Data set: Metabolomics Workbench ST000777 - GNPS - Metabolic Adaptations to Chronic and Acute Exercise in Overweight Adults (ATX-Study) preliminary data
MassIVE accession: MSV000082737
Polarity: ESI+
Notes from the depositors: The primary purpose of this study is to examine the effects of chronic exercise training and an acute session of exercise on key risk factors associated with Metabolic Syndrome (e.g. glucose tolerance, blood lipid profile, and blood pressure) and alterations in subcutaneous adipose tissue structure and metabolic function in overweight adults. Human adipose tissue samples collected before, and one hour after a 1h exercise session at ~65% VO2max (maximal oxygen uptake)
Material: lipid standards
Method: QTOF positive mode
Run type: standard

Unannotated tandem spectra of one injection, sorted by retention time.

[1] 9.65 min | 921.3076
208.035 : 23, 221.085 : 138, 281.047 : 26, 295.100 : 80, 296.100 : 40
369.128 : 88, 370.126 : 31, 609.884 : 31, 904.272 : 58, 921.308 : 999

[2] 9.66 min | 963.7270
291.231 : 147, 347.255 : 88, 655.488 : 212, 655.520 : 43, 903.582 : 28
963.731 : 999

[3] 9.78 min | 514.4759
88.114 : 999, 89.060 : 31, 289.965 : 170, 315.178 : 30, 329.202 : 241
413.267 : 439, 454.186 : 35, 454.207 : 106, 514.469 : 226

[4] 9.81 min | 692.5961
205.121 : 49, 205.196 : 49, 302.152 : 30, 342.967 : 48, 397.314 : 34
414.252 : 35, 455.365 : 129, 657.399 : 44, 675.568 : 314, 692.588 : 999

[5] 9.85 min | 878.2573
267.001 : 90, 281.051 : 215, 297.086 : 76, 341.012 : 196, 355.072 : 366
371.102 : 395, 429.089 : 235, 445.117 : 46, 445.133 : 108, 878.255 : 999

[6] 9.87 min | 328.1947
98.985 : 594, 133.089 : 244, 174.994 : 350, 223.945 : 407, 250.998 : 419
251.999 : 420, 283.168 : 420, 311.164 : 466, 311.180 : 679, 328.198 : 999

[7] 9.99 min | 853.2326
548.773 : 281, 549.776 : 115, 549.801 : 26, 612.881 : 171, 613.889 : 81
765.620 : 81, 801.621 : 31, 817.641 : 31, 817.673 : 31, 853.230 : 999

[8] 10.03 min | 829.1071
88.113 : 242, 742.005 : 402, 829.115 : 999

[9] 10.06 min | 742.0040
467.391 : 14, 468.429 : 14, 495.453 : 44, 496.448 : 29, 524.504 : 15
577.852 : 318, 577.879 : 16, 659.917 : 110, 681.780 : 35, 742.008 : 999

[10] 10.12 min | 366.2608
88.113 : 377, 201.046 : 100, 203.052 : 11, 204.057 : 14, 279.094 : 999
331.955 : 14

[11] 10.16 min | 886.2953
580.828 : 55, 581.836 : 585, 582.840 : 52, 612.886 : 31, 613.892 : 294
614.893 : 19, 883.454 : 7, 886.296 : 999

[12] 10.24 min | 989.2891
88.115 : 78, 267.009 : 85, 281.065 : 87, 355.070 : 294, 371.103 : 341
445.116 : 132, 907.253 : 94, 908.514 : 157, 929.009 : 95, 989.276 : 999

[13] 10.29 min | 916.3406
610.871 : 40, 611.880 : 352, 612.886 : 295, 613.891 : 115, 614.893 : 14
916.339 : 999

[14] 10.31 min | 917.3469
611.881 : 62, 612.887 : 725, 613.893 : 403, 614.896 : 32, 917.347 : 999

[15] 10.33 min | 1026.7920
355.074 : 390, 371.102 : 122, 372.105 : 255, 429.100 : 320, 445.095 : 47
519.139 : 50, 1026.795 : 999

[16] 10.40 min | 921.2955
611.883 : 6, 612.889 : 8, 613.895 : 34, 614.897 : 113, 615.899 : 168
616.902 : 127, 632.851 : 7, 633.862 : 6, 921.303 : 999

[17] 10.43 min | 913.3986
607.852 : 98, 608.860 : 844, 609.868 : 999, 610.873 : 849, 611.879 : 573
612.885 : 367, 613.892 : 142, 614.891 : 25, 910.387 : 12

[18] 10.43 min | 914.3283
608.859 : 44, 609.865 : 352, 610.872 : 427, 611.878 : 316, 612.885 : 183
613.889 : 83, 614.890 : 11, 914.326 : 999

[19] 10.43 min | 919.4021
612.886 : 55, 613.891 : 652, 614.895 : 999, 615.899 : 82

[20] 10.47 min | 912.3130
606.848 : 18, 607.856 : 183, 608.862 : 214, 609.868 : 189, 610.873 : 133
611.877 : 104, 612.885 : 72, 613.886 : 35, 614.883 : 9, 912.311 : 999

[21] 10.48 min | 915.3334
609.869 : 36, 610.871 : 351, 611.879 : 334, 612.884 : 193, 613.893 : 67
614.891 : 11, 915.332 : 999

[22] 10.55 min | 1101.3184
281.053 : 56, 341.017 : 89, 355.071 : 241, 356.071 : 76, 371.101 : 163
372.109 : 36, 429.088 : 89, 430.087 : 33, 445.118 : 96, 1101.311 : 999

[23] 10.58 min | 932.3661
610.869 : 31, 611.865 : 80, 611.893 : 50, 612.865 : 35, 612.890 : 64
613.892 : 25, 627.912 : 187, 628.916 : 171, 629.925 : 51, 932.366 : 999

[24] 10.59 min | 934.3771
612.876 : 16, 613.886 : 162, 614.889 : 16, 628.908 : 70, 629.921 : 313
630.920 : 11, 693.357 : 23, 857.706 : 13, 917.776 : 46, 934.386 : 999

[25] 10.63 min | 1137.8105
281.053 : 78, 341.018 : 63, 355.070 : 244, 356.069 : 33, 371.100 : 173
372.102 : 30, 429.088 : 123, 445.121 : 133, 1059.771 : 31, 1137.820 : 999

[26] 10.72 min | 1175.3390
281.054 : 64, 341.016 : 66, 355.070 : 204, 356.070 : 74, 371.099 : 171
372.102 : 36, 429.088 : 113, 430.090 : 42, 445.125 : 74, 1175.330 : 999

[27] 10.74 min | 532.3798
143.017 : 140, 277.212 : 39, 321.241 : 34, 329.210 : 119, 329.225 : 93
515.349 : 42, 515.370 : 64, 515.411 : 999, 516.284 : 43, 532.385 : 897

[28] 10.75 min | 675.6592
360.354 : 172, 640.626 : 999, 675.659 : 45

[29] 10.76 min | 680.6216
383.140 : 26, 439.203 : 37, 495.268 : 233, 512.237 : 14, 551.328 : 246
607.390 : 325, 663.452 : 999, 680.620 : 320

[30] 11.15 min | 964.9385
88.113 : 999, 291.233 : 706, 292.225 : 135, 292.240 : 438, 325.330 : 142
347.255 : 587, 655.510 : 202, 656.461 : 202, 656.517 : 303, 929.790 : 601

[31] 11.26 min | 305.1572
80.945 : 44, 184.969 : 22, 185.020 : 34, 222.969 : 37, 245.035 : 52
305.156 : 999

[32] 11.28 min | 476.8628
86.096 : 741, 88.114 : 999

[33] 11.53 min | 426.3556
88.113 : 501, 100.113 : 125, 426.355 : 999

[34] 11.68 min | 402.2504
74.098 : 29, 88.114 : 412, 128.955 : 77, 254.980 : 162, 256.964 : 433
339.157 : 249, 341.945 : 999, 342.092 : 187

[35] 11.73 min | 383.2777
88.111 : 122, 98.977 : 86, 128.956 : 99, 180.973 : 117, 198.954 : 245
257.002 : 348, 279.011 : 145, 322.992 : 624, 339.005 : 999, 383.280 : 170

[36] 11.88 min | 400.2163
88.112 : 279, 121.066 : 35, 128.955 : 18, 165.089 : 83, 271.150 : 681
312.002 : 114, 339.983 : 30, 340.089 : 89, 383.264 : 425, 383.284 : 999

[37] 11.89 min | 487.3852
88.106 : 204, 88.114 : 408, 89.116 : 205, 301.033 : 251, 366.996 : 555
427.323 : 299, 487.389 : 999

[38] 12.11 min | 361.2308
128.952 : 60, 146.055 : 48, 164.079 : 136, 180.978 : 67, 240.988 : 377
257.000 : 53, 278.951 : 111, 300.881 : 92, 301.035 : 283, 361.233 : 999

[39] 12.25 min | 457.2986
102.128 : 65, 135.004 : 150, 397.292 : 999, 397.314 : 64, 457.303 : 311

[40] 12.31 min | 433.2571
104.990 : 12, 186.996 : 21, 263.054 : 68, 268.996 : 122, 345.063 : 110
347.957 : 50, 372.917 : 52, 433.256 : 999

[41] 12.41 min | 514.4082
88.112 : 209, 413.262 : 140, 514.410 : 999

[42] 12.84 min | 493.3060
60.084 : 15, 102.129 : 999, 103.132 : 233

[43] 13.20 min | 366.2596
88.113 : 350, 100.110 : 21, 201.048 : 145, 203.050 : 43, 204.059 : 56
223.102 : 21, 279.094 : 999, 331.960 : 47, 348.977 : 46, 366.257 : 53

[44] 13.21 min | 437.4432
88.114 : 397, 102.127 : 232, 149.029 : 179, 256.963 : 736, 350.346 : 241
377.112 : 285, 377.200 : 214, 392.285 : 328, 420.314 : 151, 437.448 : 999

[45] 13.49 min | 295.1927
85.031 : 519, 113.949 : 739, 114.948 : 557, 114.962 : 464, 174.007 : 571
175.023 : 458, 208.156 : 999, 234.895 : 663, 234.916 : 663, 276.896 : 720

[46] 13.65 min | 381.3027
84.080 : 13, 88.117 : 39, 102.129 : 238, 103.129 : 42, 154.931 : 69
260.959 : 648, 280.092 : 23, 320.944 : 508, 320.996 : 50, 381.301 : 999

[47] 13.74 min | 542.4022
88.111 : 134, 225.003 : 93, 235.027 : 73, 253.042 : 61, 507.321 : 161
507.338 : 236, 542.402 : 999

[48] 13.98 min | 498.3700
88.114 : 220, 344.945 : 304, 372.975 : 717, 377.996 : 42, 385.007 : 43
413.268 : 999, 416.236 : 22, 438.145 : 137, 463.102 : 117, 481.364 : 72

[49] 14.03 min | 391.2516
57.073 : 16, 71.088 : 28, 113.133 : 29, 121.028 : 25, 149.023 : 999
167.034 : 141, 261.149 : 34, 279.159 : 104

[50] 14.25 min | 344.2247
98.985 : 444, 133.088 : 22, 152.060 : 27, 174.992 : 310, 215.026 : 60
250.999 : 397, 327.007 : 832, 327.079 : 999, 327.201 : 119, 344.224 : 139

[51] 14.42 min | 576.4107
102.125 : 32, 133.083 : 11, 447.263 : 54, 516.188 : 58, 559.395 : 288
576.412 : 999

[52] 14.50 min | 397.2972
128.956 : 91, 232.963 : 122, 256.958 : 96, 258.934 : 161, 276.945 : 400
336.956 : 74, 336.971 : 442, 336.986 : 74, 339.161 : 111, 397.298 : 999

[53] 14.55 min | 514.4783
88.113 : 999, 413.253 : 80, 413.268 : 360

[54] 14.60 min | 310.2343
88.114 : 517, 102.129 : 98, 107.966 : 101, 163.075 : 83, 181.083 : 305
237.116 : 200, 249.982 : 256, 250.181 : 103, 265.992 : 767, 293.171 : 999

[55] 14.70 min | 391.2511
57.073 : 17, 71.087 : 29, 113.133 : 27, 121.028 : 25, 149.023 : 999
167.034 : 139, 261.148 : 36, 279.160 : 111

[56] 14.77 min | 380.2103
102.129 : 735, 234.905 : 292, 259.938 : 826, 259.964 : 192, 279.092 : 717
301.862 : 124, 301.877 : 124, 319.871 : 128, 319.895 : 128, 380.214 : 999

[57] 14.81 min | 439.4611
59.065 : 112, 88.113 : 999, 102.129 : 59, 357.147 : 165

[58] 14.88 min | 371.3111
59.063 : 999, 88.112 : 450, 129.052 : 233, 251.025 : 217, 266.992 : 335
355.070 : 129

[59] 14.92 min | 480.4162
88.113 : 999, 89.117 : 361, 90.118 : 41, 102.128 : 11, 223.065 : 16
281.050 : 23, 288.873 : 24, 297.083 : 18, 344.939 : 26, 372.974 : 74

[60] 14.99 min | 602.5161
88.114 : 999, 212.118 : 443, 416.249 : 155, 417.253 : 39, 525.226 : 174
